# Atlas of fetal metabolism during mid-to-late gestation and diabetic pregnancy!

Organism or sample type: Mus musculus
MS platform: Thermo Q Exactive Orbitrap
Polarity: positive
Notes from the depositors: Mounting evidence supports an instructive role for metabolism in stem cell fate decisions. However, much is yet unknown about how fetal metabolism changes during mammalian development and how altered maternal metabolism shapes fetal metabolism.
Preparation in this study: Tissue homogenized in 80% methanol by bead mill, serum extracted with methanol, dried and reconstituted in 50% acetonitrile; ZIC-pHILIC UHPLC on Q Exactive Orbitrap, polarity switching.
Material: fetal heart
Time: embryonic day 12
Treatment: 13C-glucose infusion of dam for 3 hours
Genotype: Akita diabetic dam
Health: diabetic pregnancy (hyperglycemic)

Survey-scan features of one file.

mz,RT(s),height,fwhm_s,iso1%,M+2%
158.9120,634,1.6e4,24,-,-
198.9427,634,1.1e4,45,-,-
218.9741,634,1.1e4,24,-,-
473.9734,634,1.0e4,14,-,-
224.9780,634,1.0e4,21,-,-
316.9503,634,8.6e3,21,-,-
202.9967,634,6.6e3,17,-,-
104.1193,637,1.8e5,24,-,-
117.1021,637,4.1e4,31,-,-
164.9200,637,3.0e4,28,-,-
260.0002,637,1.6e4,24,-,-
116.1070,637,1.3e4,48,-,-
240.9144,637,9.9e3,24,-,-
240.9559,637,8.2e3,14,-,-
265.0550,637,5.2e3,31,-,-
265.1108,641,2.6e4,38,-,-
262.8960,641,1.6e4,21,-,-
284.1956,641,8.2e3,117,-,-
421.3203,641,5.6e3,17,-,-
502.0005,644,7.3e4,28,17,11
444.0298,644,4.8e4,24,13,-
160.1076,644,3.8e4,38,-,-
506.9570,644,2.5e4,31,-,-
484.9738,644,2.2e4,24,-,-
212.1164,644,1.7e4,14,-,-
547.9699,644,1.5e4,28,-,-
523.9695,644,8.8e3,21,-,-
317.1530,644,7.5e3,17,-,-
87.0556,644,5.7e3,42,-,-
93.0653,644,5.0e3,24,-,-
606.0823,648,3.7e4,21,51,-
609.0919,648,1.3e4,14,-,-
215.0154,648,1.3e4,21,-,-
612.1024,648,1.3e4,17,-,-
608.0887,648,1.3e4,14,-,-
264.0705,648,1.3e4,17,-,-
368.0396,648,1.3e4,21,-,-
528.9380,648,9.5e3,24,-,-
205.1290,648,9.5e3,17,-,-
628.0646,648,9.4e3,14,-,-
466.0120,648,8.2e3,25,-,-
310.1677,651,7.8e3,21,-,-
231.1230,651,4.3e3,21,-,-
250.0500,655,9.4e4,130,8,-
152.0913,655,1.2e4,31,-,-
274.1750,655,1.0e4,17,-,-
206.0547,655,7.8e3,93,-,-
171.0879,655,5.8e3,17,-,-
298.1862,658,6.2e4,31,13,-
236.0722,658,2.7e4,496,-,-
209.0684,658,2.3e4,93,-,-
220.9243,658,2.0e4,93,-,-
239.9314,658,1.7e4,93,-,-
195.0646,658,9.3e3,48,-,-
244.0326,658,8.1e3,90,-,-
330.0717,658,6.8e3,79,-,-
126.0218,658,5.8e3,28,-,-
142.9477,662,1.4e5,97,-,-
164.9296,662,6.3e4,93,-,-
212.0136,662,4.8e4,45,-,-
399.1431,662,3.2e4,69,-,-
217.9493,662,3.0e4,93,-,-
240.9242,662,2.8e4,62,-,-
218.9834,662,2.8e4,100,-,-
262.9060,662,2.7e4,79,-,-
201.9723,662,1.6e4,97,-,-
260.0096,662,1.4e4,103,-,-
180.9035,662,1.2e4,86,-,-
183.9742,662,1.1e4,90,-,-
452.0112,662,7.9e3,45,-,-
314.1781,662,7.8e3,93,-,-
190.1561,662,7.7e3,14,-,-
300.8903,662,6.7e3,38,-,-
170.1283,662,6.4e3,24,-,-
227.1382,662,5.5e3,52,-,-
133.0801,665,4.5e4,14,-,-
306.0920,665,3.9e4,17,-,-
354.0344,665,2.8e4,90,-,-
328.0739,665,1.8e4,17,-,-
175.1437,665,1.3e4,24,-,-
213.1201,665,1.3e4,18,-,-
133.1175,665,9.3e3,20,-,-
151.0862,665,8.1e3,493,-,-
238.8974,665,7.9e3,76,-,-
250.1794,665,6.2e3,49,-,-
166.1433,665,5.6e3,45,-,-
447.3450,665,5.4e3,24,-,-
197.1531,665,5.1e3,24,-,-
133.0561,669,2.6e4,21,-,-
483.9901,669,1.9e4,31,-,-
158.9216,669,1.7e4,97,-,-
402.2252,669,1.6e4,24,-,-
714.5570,669,1.6e4,62,-,-
714.8086,669,1.4e4,55,-,-
306.0742,669,1.3e4,17,-,-
445.1632,669,1.2e4,76,-,-
297.0186,669,1.1e4,17,-,-
116.0566,669,1.0e4,21,-,-
410.0295,669,6.5e3,59,-,-
150.0757,669,6.2e3,55,-,-
128.0816,669,6.0e3,45,-,-
163.0749,669,4.6e3,24,-,-
155.0786,672,1.4e5,24,7,-
344.1836,672,1.3e5,24,12,-
139.0175,672,1.2e5,137,-,-
177.0605,672,4.0e4,24,-,-
163.1073,672,3.1e4,31,-,-
275.0367,672,1.9e4,27,-,-
70.0657,672,1.5e4,31,-,-
464.0797,672,1.3e4,14,-,-
177.0863,672,1.2e4,31,-,-
252.0622,672,1.2e4,21,-,-
217.0527,672,1.2e4,27,-,-
196.0926,672,8.7e3,21,-,-
373.0133,672,7.5e3,17,-,-
185.9899,672,6.4e3,45,-,-
146.1648,675,1.7e5,187,-,-
424.1004,675,4.6e4,21,-,-
133.0791,675,3.4e4,41,-,-
212.0713,675,2.7e4,17,-,-
133.1372,675,2.6e4,24,-,-
212.0507,675,1.9e4,45,-,-
714.7247,675,1.5e4,51,-,-
446.0826,675,1.4e4,14,-,-
242.9985,675,1.4e4,97,-,-
195.0586,675,1.3e4,21,-,-
253.0962,675,1.1e4,17,-,-
133.0896,675,9.8e3,20,-,-
116.0839,675,9.5e3,17,-,-
376.0162,675,8.5e3,76,-,-
297.9153,675,8.1e3,83,-,-
235.0508,675,6.9e3,14,-,-
218.1016,675,6.5e3,69,-,-
165.0700,675,5.2e3,31,-,-
171.0527,679,1.4e4,41,-,-
222.9201,679,1.3e4,86,-,-
186.9113,679,1.2e4,86,-,-
136.9494,679,8.6e3,86,-,-
300.2004,679,7.3e3,117,-,-
198.9049,679,6.6e3,62,-,-
212.1140,682,2.6e4,20,-,-
290.0336,682,1.3e4,90,-,-
356.0046,682,7.7e3,58,-,-
124.0410,682,7.2e3,72,-,-
239.1481,682,6.3e3,97,-,-
714.6413,686,1.7e4,44,-,-
212.0329,686,1.3e4,93,-,-
288.2522,686,5.2e3,27,-,-
238.1542,686,4.7e3,31,-,-
100.1123,689,1.3e5,44,7,-
203.0060,689,3.2e4,103,-,-
162.9286,689,1.9e4,93,-,-
215.0757,689,8.5e3,86,-,-
139.1113,689,7.0e3,110,-,-
212.0100,693,3.7e4,21,-,-
223.9536,693,1.7e4,90,-,-
240.1700,693,1.2e4,83,-,-
714.8911,693,1.2e4,45,-,-
274.1751,693,9.0e3,82,-,-
200.1831,693,8.4e3,113,-,-
104.0592,693,7.6e3,71,-,-
152.0702,693,6.8e3,34,-,-
171.1200,693,6.3e3,48,-,-
246.2421,693,6.0e3,90,-,-
198.1484,693,5.7e3,65,-,-
598.0659,696,2.2e5,17,33,18
603.0220,696,8.5e4,17,33,21
212.1255,696,6.3e4,17,-,-
604.0859,696,5.9e4,17,17,-
405.0078,696,5.3e4,17,-,-
213.0937,696,4.7e4,27,-,-
601.0761,696,4.4e4,17,45,-
212.0735,696,3.2e4,28,-,-
625.0038,696,3.0e4,21,-,-
422.0343,696,2.8e4,17,-,-
174.1596,696,2.4e4,41,-,-
609.0422,696,2.3e4,17,-,-
228.1698,696,1.6e4,28,-,-
603.0824,696,1.6e4,17,-,-
606.0317,696,1.4e4,17,-,-
581.0395,696,1.3e4,17,-,-
298.2730,696,1.2e4,41,-,-
296.2572,696,1.0e4,55,-,-
340.2216,696,9.6e3,17,-,-
405.1979,696,9.5e3,90,-,-
330.2011,696,7.4e3,104,-,-
369.9991,696,7.1e3,76,-,-
113.0710,696,7.1e3,462,-,-
317.1529,696,6.0e3,24,-,-
405.2216,696,5.9e3,34,-,-
274.0560,700,1.4e4,86,-,-
242.1570,700,9.6e3,459,-,-
277.0939,700,8.2e3,86,-,-
221.0165,700,7.9e3,90,-,-
296.0502,700,7.7e3,83,-,-
245.1488,700,7.3e3,113,-,-
242.9064,700,6.8e3,72,-,-
118.0512,700,6.4e3,97,-,-
200.9675,700,6.3e3,41,-,-
220.1321,700,6.1e3,110,-,-
